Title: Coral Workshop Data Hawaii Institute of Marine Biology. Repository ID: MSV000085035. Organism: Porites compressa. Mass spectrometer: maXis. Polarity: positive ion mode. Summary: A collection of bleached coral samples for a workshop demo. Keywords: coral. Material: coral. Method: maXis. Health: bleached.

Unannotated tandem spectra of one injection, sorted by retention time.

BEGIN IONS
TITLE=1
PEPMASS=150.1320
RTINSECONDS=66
90.9747 13
101.9533 16
102.9565 10
106.0712 11
108.0915 24
116.9286 28
116.9428 19
120.0804 7
121.0854 13
132.0814 12
133.0483 28
134.0972 100
134.9424 36
135.1057 51
136.1090 17
150.1310 27
END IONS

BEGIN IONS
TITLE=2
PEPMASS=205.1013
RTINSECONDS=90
102.9664 34
115.0533 35
116.9367 24
117.0560 23
117.0692 24
118.0671 100
130.0667 33
134.9406 26
137.0257 23
138.9670 24
142.0676 33
143.0733 40
144.0789 28
146.0586 33
146.9606 28
159.0920 22
164.9708 22
183.9519 27
END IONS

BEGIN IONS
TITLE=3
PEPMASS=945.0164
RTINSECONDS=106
237.0921 100
527.0022 89
743.7590 82
772.6866 61
779.1949 57
803.6211 57
807.6600 30
838.5709 54
901.9131 45
928.9424 50
934.5859 64
END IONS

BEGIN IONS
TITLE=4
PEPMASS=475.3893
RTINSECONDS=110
137.1306 14
149.0446 14
207.0723 39
208.0660 14
223.0639 41
224.0628 16
225.0830 17
226.0598 14
241.0645 18
268.1224 15
269.9308 16
313.3454 15
334.8992 18
343.8278 15
344.8360 20
346.9198 15
361.8712 23
473.3197 100
END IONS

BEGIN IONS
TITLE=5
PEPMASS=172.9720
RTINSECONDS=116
88.9569 15
97.9562 17
106.9610 48
115.9691 26
116.9325 17
117.9344 15
120.9214 15
120.9435 13
124.9738 50
130.9645 14
133.9801 33
134.9453 28
136.9397 13
138.9508 23
142.9825 34
152.9606 17
156.9627 100
163.9618 17
END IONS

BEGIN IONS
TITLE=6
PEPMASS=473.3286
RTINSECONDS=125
167.0517 27
200.0595 14
203.0590 16
207.0715 55
223.0663 100
225.0776 16
240.1013 14
261.9021 17
292.8915 17
311.1930 18
311.8182 15
313.8351 18
333.8199 15
362.3710 20
375.8714 15
384.8136 18
386.8424 15
405.2418 15
END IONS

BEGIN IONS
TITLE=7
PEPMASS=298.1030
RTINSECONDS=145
93.0726 16
136.0636 100
145.9609 19
153.0562 16
169.9552 21
177.9127 19
194.9099 17
208.9456 19
212.9170 35
225.9518 19
226.9550 20
231.9350 17
247.1115 18
251.9054 16
260.8882 21
260.9091 24
278.8922 19
280.9150 17
END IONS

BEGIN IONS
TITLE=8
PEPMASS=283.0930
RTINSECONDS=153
119.0445 15
130.9812 14
136.0638 100
152.0537 17
162.9745 13
190.9434 19
212.9204 14
230.9395 14
234.9294 13
242.9174 20
244.9308 12
248.9268 13
254.9125 14
260.8921 13
261.2394 13
261.9038 13
269.9162 18
270.9162 16
END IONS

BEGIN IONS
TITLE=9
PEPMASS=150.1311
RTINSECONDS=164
95.0745 8
101.9514 7
103.0535 10
105.9996 9
106.0632 9
116.9327 12
117.0683 5
118.0652 11
120.0818 35
121.0880 7
122.0380 6
134.0982 51
134.9444 10
135.1061 100
136.1117 14
150.1312 9
END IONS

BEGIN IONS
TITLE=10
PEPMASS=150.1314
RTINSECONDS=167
59.0787 10
91.0544 6
105.0713 8
106.0650 8
107.0737 6
110.9740 8
116.9324 11
119.0792 11
120.0820 8
121.0924 8
133.9841 8
134.0955 26
134.9742 9
135.1046 100
136.1069 17
136.9426 6
138.9493 9
148.1194 10
END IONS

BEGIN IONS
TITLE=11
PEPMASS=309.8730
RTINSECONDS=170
102.0547 24
129.1019 100
130.1032 38
136.0141 17
141.0996 18
185.1304 25
206.1360 17
213.1232 17
226.1579 27
227.1628 17
233.9396 20
236.8978 17
238.1666 18
250.9429 24
257.1933 23
259.1233 18
299.0746 17
301.6822 17
END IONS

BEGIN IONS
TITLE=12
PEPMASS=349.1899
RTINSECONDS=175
134.9511 81
136.0770 88
156.1172 92
158.9222 73
194.9127 71
207.1176 80
215.8926 82
231.9475 70
240.1569 72
245.9308 70
253.1709 70
257.0488 87
267.0905 72
280.9021 70
285.8503 100
293.9110 95
303.8898 73
310.8773 82
END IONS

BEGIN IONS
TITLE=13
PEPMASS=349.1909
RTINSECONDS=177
120.0804 67
144.0752 69
181.1289 68
204.9126 75
205.1405 74
216.8969 80
225.8955 75
251.0602 67
252.9083 68
254.8744 100
258.0775 72
262.0152 69
299.9055 90
307.9441 75
308.1152 86
332.7995 73
334.8831 83
346.1570 70
END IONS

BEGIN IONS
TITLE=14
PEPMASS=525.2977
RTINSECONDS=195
129.1021 69
161.0897 82
232.1295 100
291.8607 83
314.2093 74
342.8914 69
364.8524 92
368.2863 82
371.8429 90
384.6579 73
394.0865 99
404.8257 70
410.8180 69
427.7861 84
428.7787 82
442.2513 79
449.1164 81
504.0800 91
END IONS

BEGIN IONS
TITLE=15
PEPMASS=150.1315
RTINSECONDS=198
103.9523 15
104.0518 10
105.0570 12
106.0664 16
107.0748 9
115.0550 15
116.9361 12
120.0816 20
122.0599 7
134.0988 81
134.9428 15
135.1049 100
136.1086 37
136.9281 12
137.9781 12
END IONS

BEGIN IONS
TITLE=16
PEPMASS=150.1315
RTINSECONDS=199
90.9064 9
94.0714 11
96.0452 12
105.0550 9
106.0692 18
115.0550 11
116.9325 9
119.0745 10
120.0809 28
122.0951 11
123.1021 11
133.0874 12
133.9727 13
134.0985 42
134.9400 9
135.1040 100
136.1066 45
150.1297 10
END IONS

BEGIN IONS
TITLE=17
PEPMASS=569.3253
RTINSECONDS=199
101.0730 48
115.9597 100
126.0608 48
130.1058 54
169.0928 57
176.9853 47
181.0995 51
346.8683 54
353.8454 64
405.7274 52
406.3048 53
411.8031 58
444.8922 50
460.8070 59
475.1993 48
477.1666 53
482.8086 51
504.4199 46
END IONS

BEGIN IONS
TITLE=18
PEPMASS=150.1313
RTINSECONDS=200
95.0743 13
100.9549 7
103.0533 15
104.0517 11
106.0691 10
107.0696 9
108.0831 13
108.8977 8
110.9781 9
116.9346 10
116.9712 12
120.0818 26
122.0554 12
123.0666 9
134.0977 100
135.1045 85
136.1083 20
150.1292 20
END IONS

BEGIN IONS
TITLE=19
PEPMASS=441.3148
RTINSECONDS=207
116.0699 34
117.0725 7
154.9483 6
185.1649 100
186.1673 16
213.1587 47
214.1664 11
229.1569 19
253.2439 7
256.0130 6
279.9625 7
328.8683 8
340.2249 6
352.8576 7
354.9017 6
375.1469 7
378.8526 6
385.2281 6
END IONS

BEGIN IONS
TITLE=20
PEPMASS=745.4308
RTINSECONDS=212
185.0928 66
325.1864 66
361.0730 59
408.2283 79
456.8336 82
550.4615 85
556.7267 65
560.8996 75
566.2430 63
596.7237 88
597.2877 85
597.7596 63
617.8211 60
617.8705 68
622.9614 66
649.7840 72
664.0281 100
669.3950 65
END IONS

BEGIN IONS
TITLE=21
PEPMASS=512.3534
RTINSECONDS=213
133.0621 11
143.1207 36
169.1083 11
171.1121 100
172.1133 14
229.1487 14
239.1740 16
284.1931 52
319.9146 14
332.7014 12
352.1290 11
356.8427 13
368.8634 13
395.9298 12
396.8570 16
411.3427 11
454.3064 11
470.6678 12
END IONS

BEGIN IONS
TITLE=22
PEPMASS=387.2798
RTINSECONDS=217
178.1215 20
205.1319 100
206.1372 13
END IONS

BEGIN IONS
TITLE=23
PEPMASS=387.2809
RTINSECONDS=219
178.1205 31
205.1327 100
206.1372 16
END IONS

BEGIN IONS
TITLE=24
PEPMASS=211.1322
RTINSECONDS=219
106.9627 37
115.9690 53
120.9583 21
124.9748 37
133.9773 100
134.9786 21
136.9421 21
140.9590 51
142.9843 21
152.9533 31
154.9633 23
158.9691 23
163.8752 23
163.9620 37
168.9494 29
168.9643 22
176.9854 53
194.9107 47
END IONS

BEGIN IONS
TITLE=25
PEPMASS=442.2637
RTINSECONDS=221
101.0690 15
154.9483 20
155.1466 14
163.1295 14
165.1212 17
184.0712 100
197.0777 20
229.2007 14
258.1814 15
272.0737 19
296.2256 13
303.8333 20
339.2180 14
340.1992 14
354.8605 14
367.8474 17
388.3397 13
434.8539 18
END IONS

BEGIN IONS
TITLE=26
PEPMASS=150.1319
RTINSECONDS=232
95.0744 9
107.0730 9
108.0786 9
116.9326 8
117.0659 8
119.0749 15
120.0806 24
121.0884 8
122.0928 8
127.0009 10
133.0872 8
134.0975 51
134.9418 7
135.1044 100
136.1096 14
136.9760 7
139.0624 8
150.1297 17
END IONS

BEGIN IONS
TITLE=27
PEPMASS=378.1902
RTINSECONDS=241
127.0331 100
128.0385 29
141.0466 22
146.0694 20
166.0605 21
185.0332 24
187.1237 18
202.0634 21
203.0689 20
222.8875 18
275.1549 49
282.9171 20
305.8486 18
312.9232 20
314.9011 25
317.1689 18
340.8747 43
378.1886 21
END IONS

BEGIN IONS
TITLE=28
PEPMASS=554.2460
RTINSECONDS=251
135.1153 16
137.0579 17
232.1737 17
249.1860 32
260.0537 21
277.1806 100
278.1805 28
351.2180 31
352.2099 25
356.3728 16
360.8424 18
360.8765 17
364.2126 23
383.8542 16
475.1382 18
480.2448 22
486.3173 18
486.7431 18
END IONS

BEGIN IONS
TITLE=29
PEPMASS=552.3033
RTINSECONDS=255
115.9575 14
184.0735 100
185.0697 13
230.1024 14
231.0483 14
232.1113 20
277.1752 48
278.1837 13
303.9234 15
331.8705 16
377.3162 16
379.8991 14
399.2034 14
424.4708 14
438.4218 17
487.2526 16
508.1542 17
531.7457 13
END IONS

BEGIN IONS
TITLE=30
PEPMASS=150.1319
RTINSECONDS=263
88.9551 5
91.0564 6
105.0608 5
117.0725 5
120.0807 11
123.0735 4
134.0419 6
134.0978 39
134.9453 5
135.1052 100
136.1080 13
136.9422 6
END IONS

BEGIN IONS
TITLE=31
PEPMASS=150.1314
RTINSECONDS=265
62.0256 8
91.0584 5
92.0619 6
106.0657 6
107.0760 6
108.9125 5
116.0606 10
116.9350 6
118.0674 6
120.0811 20
121.0858 9
122.0161 6
125.0285 6
133.0829 8
134.0970 55
135.1050 100
136.1098 10
148.1176 7
END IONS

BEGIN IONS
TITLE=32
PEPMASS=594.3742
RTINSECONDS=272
104.1075 33
105.1122 9
132.1038 23
133.1081 9
234.1352 9
327.1888 8
339.2348 9
394.1343 8
411.8517 9
420.8054 9
420.9402 11
431.8506 8
480.2993 9
558.3350 18
559.3444 17
576.3533 100
577.3455 20
578.3671 10
END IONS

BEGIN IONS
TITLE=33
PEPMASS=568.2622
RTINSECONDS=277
111.0435 9
137.0617 18
146.1082 8
149.0985 9
166.1583 7
249.1851 14
250.1899 10
277.1813 100
278.1819 20
351.2155 52
352.2197 9
364.2143 10
380.8390 7
383.2388 19
411.8156 9
430.0249 7
460.1199 9
498.9910 9
END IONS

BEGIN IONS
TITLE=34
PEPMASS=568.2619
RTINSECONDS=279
106.0509 10
111.0434 11
143.0857 12
249.1875 25
277.1816 100
278.1855 14
291.2004 10
295.1852 18
351.2203 40
379.8260 10
383.2428 14
401.8687 12
407.7869 10
436.1753 10
451.9178 12
546.5521 12
551.7941 10
565.3257 10
END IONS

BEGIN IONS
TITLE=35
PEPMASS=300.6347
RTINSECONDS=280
105.0716 29
107.0863 20
131.0868 23
175.0684 20
187.0939 20
190.0815 21
197.1141 32
203.0991 20
212.0966 20
214.9289 22
225.1126 31
235.1288 31
240.9412 21
244.1306 100
248.1206 21
253.1390 54
END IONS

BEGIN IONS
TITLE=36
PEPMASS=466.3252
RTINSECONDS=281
158.0828 36
159.1169 21
161.1321 20
199.1498 22
209.1342 38
211.1473 26
213.1633 23
225.1659 18
227.1445 42
227.1790 42
241.1568 17
241.1978 17
319.2433 75
320.2472 20
337.2531 97
338.2538 34
412.2849 100
413.2855 33
END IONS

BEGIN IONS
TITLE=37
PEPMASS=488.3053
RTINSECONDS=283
120.0804 9
231.0454 9
250.0522 8
258.9511 10
273.8362 10
295.2058 9
318.8905 10
331.2221 12
350.8755 10
367.8819 10
376.8334 10
380.8581 11
383.9091 9
396.9960 11
412.8215 10
428.8656 10
432.2270 8
488.2986 100
END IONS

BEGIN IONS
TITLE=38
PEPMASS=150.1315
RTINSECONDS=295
91.0536 5
93.0594 4
94.0643 5
97.9898 4
105.0694 7
106.0098 6
106.0693 5
120.0565 4
120.0820 28
132.0766 5
133.0864 5
134.0980 48
134.9513 4
135.1053 100
136.1084 13
138.0927 5
150.1299 18
END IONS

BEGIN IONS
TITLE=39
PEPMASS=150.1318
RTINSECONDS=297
91.0551 6
93.0672 5
105.0735 6
106.0637 8
116.9316 5
116.9736 5
120.0826 26
122.0952 7
133.0921 13
134.0977 46
134.9374 5
135.1057 100
135.1387 4
136.1072 12
136.1597 4
137.1077 5
148.1153 11
150.1286 24
END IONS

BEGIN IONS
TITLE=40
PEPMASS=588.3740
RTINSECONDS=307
105.1142 16
134.9998 16
157.0563 20
165.1260 16
184.0744 100
185.0714 16
191.0591 19
330.8710 21
353.2318 22
355.8925 18
405.3031 18
409.8549 15
451.9218 15
459.4881 26
476.7757 16
500.7617 15
541.9090 19
588.3694 21
END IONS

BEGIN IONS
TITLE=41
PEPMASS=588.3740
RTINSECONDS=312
167.0595 9
184.0726 100
185.0782 20
242.0356 8
258.1155 8
263.1113 8
304.2668 8
307.1444 11
331.2703 8
356.8949 8
388.8139 11
418.2936 9
448.8757 9
453.5046 10
465.8011 9
482.0604 12
494.8197 8
570.3513 8
END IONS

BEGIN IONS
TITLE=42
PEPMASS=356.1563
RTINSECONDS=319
119.0846 27
130.0471 22
131.0026 54
133.1029 23
147.0320 79
149.0312 38
156.0377 97
157.0417 28
157.0816 22
158.9982 38
194.0953 66
228.0590 52
230.9297 25
261.0269 25
275.1262 100
277.8902 29
293.0534 70
311.0680 28
END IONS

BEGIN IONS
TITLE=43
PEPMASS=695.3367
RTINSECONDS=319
120.0676 48
259.0766 39
275.1392 36
319.0547 36
348.1528 54
349.1710 36
350.2578 44
356.1473 96
356.6538 100
357.6637 35
360.6508 47
421.1370 48
508.2949 34
508.8469 37
518.7939 33
533.2803 66
534.2698 36
586.8011 43
END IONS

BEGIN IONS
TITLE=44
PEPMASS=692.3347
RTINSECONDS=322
121.1010 85
145.0994 65
159.1231 63
185.1282 66
345.1692 79
380.8503 69
429.3397 100
468.0078 72
502.8033 70
533.2662 89
534.7839 62
554.7474 80
578.5419 96
595.7573 80
604.7874 83
611.2601 66
617.2579 63
618.1284 68
END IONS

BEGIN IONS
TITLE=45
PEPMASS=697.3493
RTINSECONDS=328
159.9400 44
424.2373 52
471.0565 60
473.1840 34
533.2660 53
536.2964 46
543.8282 59
544.6129 88
548.6595 47
569.2307 64
573.9650 72
577.1113 32
595.7861 54
606.7611 46
607.6880 48
668.4534 38
695.3267 100
695.3880 71
END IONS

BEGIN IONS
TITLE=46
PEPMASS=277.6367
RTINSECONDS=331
99.9868 38
120.0781 25
125.0012 61
125.0239 33
139.0343 25
162.9418 29
166.0659 33
170.9664 34
184.0752 100
190.0507 27
194.9361 26
198.9624 26
201.0931 30
210.9676 35
218.9387 39
230.1236 25
234.9519 46
240.0992 40
END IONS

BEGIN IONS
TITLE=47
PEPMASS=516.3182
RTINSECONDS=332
124.9995 10
126.0028 8
147.9832 9
184.0736 100
184.1034 9
257.1704 8
284.0802 8
327.0413 8
340.8936 10
348.4121 8
402.8655 8
411.0040 8
415.8436 13
422.0638 11
424.8445 10
455.2234 9
457.0299 8
457.8088 8
END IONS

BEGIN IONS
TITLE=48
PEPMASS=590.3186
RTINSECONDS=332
137.0936 24
156.1050 16
173.0182 18
179.1471 18
184.0759 100
331.2684 43
390.9287 17
397.2420 17
405.3010 62
416.6557 16
418.2978 16
423.2994 17
427.3051 19
445.7954 22
503.2796 39
504.2737 22
505.0774 18
505.2921 17
END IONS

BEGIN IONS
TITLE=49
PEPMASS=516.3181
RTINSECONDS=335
104.1080 32
125.0031 29
133.0965 14
181.0190 15
184.0736 100
185.0727 33
213.0917 20
292.1805 17
294.0783 22
335.8378 15
361.0959 15
374.2415 20
375.9799 22
381.0676 16
399.0524 14
403.9453 19
412.3119 17
431.1888 14
END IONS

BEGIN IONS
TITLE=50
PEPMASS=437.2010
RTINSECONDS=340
135.1107 37
145.0658 39
179.9923 36
189.1327 31
240.9163 36
252.0765 39
255.8792 30
256.1021 33
259.0982 34
303.1192 100
304.3260 32
309.8642 31
310.9371 45
320.8549 32
377.1964 32
382.8333 34
401.9757 36
435.2025 31
END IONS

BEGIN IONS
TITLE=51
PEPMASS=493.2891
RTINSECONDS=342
91.0556 40
93.0695 37
95.0880 34
97.0296 71
105.0706 63
117.0709 42
119.0865 97
121.0974 37
123.0800 35
127.0378 34
131.0870 43
133.0665 36
133.1054 39
147.1162 42
155.0683 62
161.1305 100
185.1037 35
213.1585 35
END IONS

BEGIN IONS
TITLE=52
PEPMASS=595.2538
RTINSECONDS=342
112.9927 15
158.9944 28
185.0109 22
191.0250 13
209.0094 18
217.0398 20
219.0172 19
233.0309 14
237.0299 15
275.0453 45
293.0535 100
294.0599 16
311.0641 52
313.1456 34
314.1490 40
332.1612 13
412.1502 14
549.2264 16
END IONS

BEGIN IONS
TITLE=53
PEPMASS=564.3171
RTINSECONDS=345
104.1074 13
131.0859 5
133.1025 6
145.1006 5
146.9832 100
164.9946 8
173.1377 4
184.0748 7
185.1327 6
240.0998 5
341.1840 5
359.2576 38
360.2627 13
381.2419 38
382.2424 14
477.1697 6
505.2351 64
506.2359 15
END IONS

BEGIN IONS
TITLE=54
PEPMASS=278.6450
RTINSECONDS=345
98.9845 14
104.1076 24
112.9925 46
118.9203 14
125.0006 49
131.0013 14
136.9319 14
162.9468 30
166.0642 19
180.9544 13
181.0297 23
184.0740 100
192.9597 33
210.9650 15
212.9396 14
240.0324 14
240.0991 82
258.0406 16
END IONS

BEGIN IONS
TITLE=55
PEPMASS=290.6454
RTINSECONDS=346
98.9832 20
104.1093 25
112.9893 27
125.0008 54
130.0219 19
162.9443 45
166.0620 29
180.9610 34
184.0741 82
185.0760 46
193.0504 19
198.9676 22
211.9721 31
223.1463 18
231.9236 18
239.9292 19
240.0984 100
277.9419 23
END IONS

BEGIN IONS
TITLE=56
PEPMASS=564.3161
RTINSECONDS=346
130.0764 11
146.9816 100
164.9921 12
184.0772 16
204.0561 12
226.9498 10
237.0709 11
310.0748 13
316.0362 10
359.2564 14
360.2514 12
381.2386 34
432.8108 10
434.8461 11
442.5073 15
451.4947 10
505.2337 50
506.2303 26
END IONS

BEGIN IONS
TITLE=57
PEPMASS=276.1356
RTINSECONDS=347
97.0303 10
98.9763 10
105.0708 28
107.0904 10
119.0208 11
119.0861 25
125.0023 11
131.0036 100
133.1008 9
140.9855 9
147.0307 55
149.0134 23
156.0358 35
158.9978 17
159.1187 11
177.0049 9
191.0257 20
203.0223 19
END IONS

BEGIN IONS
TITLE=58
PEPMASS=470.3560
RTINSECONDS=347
123.1221 6
144.1072 8
145.1092 8
162.1171 9
236.1494 100
237.1537 19
296.1301 4
408.3619 4
452.3409 7
453.3361 6
END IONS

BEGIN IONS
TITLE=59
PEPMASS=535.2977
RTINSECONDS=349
104.1091 100
105.1122 13
132.1026 30
139.0228 9
145.0947 10
158.9991 12
184.0770 13
213.0106 8
276.1288 14
277.1461 10
291.1340 9
321.2048 11
355.0783 8
368.2104 8
373.2391 14
438.3932 8
455.1981 9
533.2714 26
END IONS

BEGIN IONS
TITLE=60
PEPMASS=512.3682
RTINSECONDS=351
104.1093 100
105.0693 5
105.1090 5
131.0815 5
132.1040 37
133.1055 9
143.0190 6
175.1499 5
178.1070 20
239.1898 5
243.2016 5
259.2105 5
264.0261 5
282.8504 6
337.9054 6
342.2875 5
377.3590 5
455.2191 6
END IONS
